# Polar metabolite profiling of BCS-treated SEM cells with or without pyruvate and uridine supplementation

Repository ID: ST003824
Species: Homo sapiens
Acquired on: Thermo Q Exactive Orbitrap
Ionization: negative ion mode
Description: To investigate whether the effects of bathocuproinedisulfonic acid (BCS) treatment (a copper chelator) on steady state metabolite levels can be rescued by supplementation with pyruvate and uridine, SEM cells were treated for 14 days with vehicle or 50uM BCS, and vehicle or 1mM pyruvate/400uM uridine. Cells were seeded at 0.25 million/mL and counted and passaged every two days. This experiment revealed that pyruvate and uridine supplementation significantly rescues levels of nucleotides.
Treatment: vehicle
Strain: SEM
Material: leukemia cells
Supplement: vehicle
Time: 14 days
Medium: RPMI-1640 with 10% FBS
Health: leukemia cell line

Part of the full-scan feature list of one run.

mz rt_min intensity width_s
211.001 9.78 6.6e4 9
172.142 9.78 6.5e4 15
168.043 9.80 1.2e6 12
280.035 9.80 3.1e5 9
152.012 9.80 2.7e5 12
134.047 9.80 2.4e5 15
88.040 9.80 1.4e5 18
228.064 9.80 1.4e5 13
733.186 9.80 9.1e4 10
155.071 9.80 6.3e4 9
234.025 9.80 6.2e4 9
98.974 9.80 6.1e4 6
78.959 9.83 7.5e5 10
242.080 9.83 2.9e5 10
95.962 9.83 1.4e5 13
131.083 9.83 9.9e4 7
226.048 9.83 9.6e4 8
184.038 9.83 7.6e4 10
427.125 9.83 7.4e4 6
548.190 9.83 7.1e4 6
211.134 9.83 6.9e4 12
102.028 9.83 6.1e4 10
122.985 9.85 4.8e5 13
374.086 9.85 2.9e5 21
392.095 9.85 1.0e5 27
312.085 9.85 8.8e4 15
197.913 9.85 7.2e4 36
234.158 9.85 7.1e4 14
369.004 9.85 6.4e4 7
100.986 9.85 6.0e4 9
157.087 9.88 2.3e5 499
136.040 9.88 2.2e5 487
161.036 9.88 1.1e5 18
149.009 9.88 6.4e4 19
300.049 9.90 2.0e5 9
153.990 9.90 1.1e5 12
749.184 9.90 9.7e4 10
84.009 9.90 7.6e4 6
334.125 9.90 7.2e4 9
96.009 9.90 6.4e4 18
260.071 9.90 6.3e4 9
156.996 9.90 6.1e4 12
142.051 9.90 6.0e4 12
412.064 9.90 5.9e4 8
303.044 9.90 5.9e4 15
686.125 9.92 6.5e5 12
143.108 9.93 1.0e6 31
689.128 9.93 2.0e5 7
185.118 9.93 9.9e4 160
464.991 9.93 7.1e4 13
113.061 9.93 7.0e4 59
267.072 9.93 6.9e4 13
509.057 9.93 6.6e4 10
251.023 9.95 2.2e5 10
307.064 9.95 1.3e6 10
525.036 9.95 2.3e5 13
197.057 9.95 1.2e5 10
123.009 9.95 1.0e5 31
154.003 9.95 1.0e5 13
226.083 9.95 7.3e4 8
319.040 9.95 7.1e4 13
675.073 9.98 1.4e5 9
193.035 9.98 1.3e5 16
137.024 9.98 1.3e5 40
236.036 9.98 9.4e4 10
131.071 9.98 8.9e4 22
164.035 9.98 8.6e4 19
528.040 9.98 7.8e4 9
125.002 9.98 6.0e4 7
473.080 10.00 1.7e5 13
364.037 10.00 7.8e4 8
197.977 10.00 1.8e5 15
153.990 10.00 1.2e5 9
198.060 10.00 9.5e4 19
148.994 10.00 9.4e4 15
413.066 10.00 9.4e4 12
717.066 10.00 9.2e4 9
436.054 10.00 8.0e4 16
111.045 10.00 6.4e4 7
309.060 10.00 6.3e4 12
145.014 10.03 1.4e6 6
363.033 10.03 8.1e5 10
71.014 10.03 7.3e5 4
431.076 10.03 5.1e5 16
191.010 10.03 3.1e5 10
426.006 10.03 1.2e5 10
147.077 10.03 9.7e4 12
249.061 10.03 9.2e4 4
135.971 10.03 8.1e4 38
86.025 10.03 7.8e4 25
365.084 10.03 7.3e4 13
146.981 10.03 6.6e4 7
193.007 10.03 6.6e4 10
221.082 10.03 6.0e4 15
475.066 10.04 4.0e5 15
89.024 10.05 1.1e6 27
218.030 10.05 6.8e5 22
381.044 10.05 4.9e5 10
584.124 10.05 3.2e5 15
566.114 10.05 2.6e5 23
147.023 10.05 2.2e5 12
129.014 10.05 1.7e5 16
208.046 10.05 1.5e5 24
408.032 10.05 1.2e5 10
144.111 10.05 1.0e5 101
191.032 10.05 9.6e4 6
423.058 10.05 9.3e4 19
147.038 10.05 8.1e4 7
398.058 10.05 7.2e4 13
139.004 10.05 7.1e4 10
233.030 10.05 6.1e4 6
164.056 10.08 5.9e5 19
127.999 10.08 3.7e5 45
147.024 10.08 2.6e5 10
147.035 10.08 2.3e5 24
129.023 10.08 1.6e5 22
146.982 10.08 1.3e5 12
209.020 10.08 1.1e5 10
313.004 10.08 8.6e4 24
134.047 10.08 8.6e4 7
399.981 10.08 8.3e4 10
412.050 10.08 7.7e4 15
439.012 10.08 6.7e4 18
275.041 10.08 6.4e4 16
168.984 10.08 6.1e4 34
307.212 10.08 5.9e4 4
361.039 10.09 1.3e5 21
601.071 10.09 7.0e4 14
602.134 10.10 1.3e5 14
385.051 10.10 1.2e5 16
213.001 10.10 1.0e5 28
200.020 10.10 8.8e4 15
259.022 10.10 7.8e4 7
299.039 10.10 6.7e4 21
263.017 10.10 6.6e4 10
409.089 10.12 6.1e4 16
89.024 10.12 1.3e6 6
130.998 10.12 4.8e5 21
405.029 10.12 2.6e5 19
343.029 10.12 2.5e5 18
339.057 10.12 1.8e5 12
185.112 10.12 1.4e5 78
183.971 10.12 1.3e5 24
199.097 10.12 1.0e5 133
619.039 10.12 6.6e4 15
635.044 10.14 1.0e5 13
390.036 10.15 1.3e6 19
443.013 10.15 6.4e5 16
429.058 10.15 5.1e5 16
365.053 10.15 3.3e5 10
347.043 10.15 3.1e5 10
217.016 10.15 3.1e5 22
640.031 10.15 9.5e4 7
441.068 10.15 9.5e4 19
337.041 10.15 9.4e4 3
152.035 10.15 9.0e4 133
346.046 10.15 8.8e4 8
585.127 10.15 8.0e4 19
242.176 10.15 7.0e4 40
111.045 10.15 6.3e4 7
301.018 10.15 6.3e4 16
481.039 10.17 1.8e5 10
423.039 10.17 5.1e5 18
441.049 10.17 4.8e5 15
73.029 10.17 3.5e5 19
118.023 10.17 1.4e5 12
251.017 10.17 9.6e4 19
163.113 10.17 9.6e4 6
343.017 10.17 7.2e4 10
637.051 10.17 6.6e4 12
152.980 10.20 2.8e5 27
147.024 10.20 2.5e5 10
166.044 10.20 2.3e5 21
346.056 10.20 1.1e5 13
364.056 10.20 9.8e4 9
135.945 10.20 8.7e4 18
377.016 10.20 8.5e4 19
216.020 10.20 8.4e4 12
149.045 10.20 8.0e4 41
323.028 10.20 8.0e4 10
86.001 10.20 7.5e4 12
164.035 10.20 6.2e4 7
425.003 10.22 5.6e5 18
520.990 10.22 2.7e5 14
502.980 10.22 2.3e5 14
617.032 10.22 1.5e5 12
599.019 10.22 1.3e5 12
395.027 10.22 1.2e5 14
487.020 10.22 1.0e5 18
505.030 10.22 9.0e4 16
191.027 10.22 2.3e5 25
461.024 10.22 1.7e5 18
294.993 10.22 1.7e5 18
281.028 10.22 1.7e5 19
539.000 10.22 1.6e5 12
227.961 10.22 1.5e5 19
820.086 10.22 1.4e5 10
102.028 10.22 1.2e5 32
444.016 10.22 1.0e5 16
204.999 10.22 9.4e4 11
